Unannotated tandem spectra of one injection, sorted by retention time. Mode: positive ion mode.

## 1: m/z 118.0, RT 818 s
- INTENSE: 58.0 59.9 76.9
- MODERATE: 57.9 72.9
- FAINT: 118.0

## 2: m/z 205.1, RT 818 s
- INTENSE: 149.0

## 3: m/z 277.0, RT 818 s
- INTENSE: 235.1 277.0 277.0 277.1
- FAINT: 59.0

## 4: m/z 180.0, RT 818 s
- INTENSE: 77.0

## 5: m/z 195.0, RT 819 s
- INTENSE: 77.0 95.0 121.0
- MODERATE: 51.0 65.0 93.0 149.0 167.0
- FAINT: 70.0 91.0

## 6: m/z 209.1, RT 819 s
- INTENSE: 77.0 115.0 126.9 209.1
- MODERATE: 70.0 100.9 165.0

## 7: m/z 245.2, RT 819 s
- INTENSE: 83.0 120.0
- MODERATE: 93.0

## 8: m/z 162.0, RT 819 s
- INTENSE: 98.9 162.0
- MODERATE: 57.9 130.0

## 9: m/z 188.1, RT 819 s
- INTENSE: 93.0 106.0
- MODERATE: 59.9 61.9 66.0 101.9 102.9 129.8

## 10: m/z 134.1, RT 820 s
- INTENSE: 57.9 64.9
- MODERATE: 74.9 92.9

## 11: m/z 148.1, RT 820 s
- INTENSE: 62.9 77.0 102.9 103.9 120.0 148.0

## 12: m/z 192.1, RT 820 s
- INTENSE: 91.0

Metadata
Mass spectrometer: ABI Sciex 5600 TripleTOF
Method: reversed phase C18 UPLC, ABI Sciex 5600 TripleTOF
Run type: standard
Material: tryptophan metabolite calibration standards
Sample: chromatography: Reversed phase; ACQUITY UPLC BEH C18 (100 x 2.1mm,1.7um); diluted factor: 1
Title: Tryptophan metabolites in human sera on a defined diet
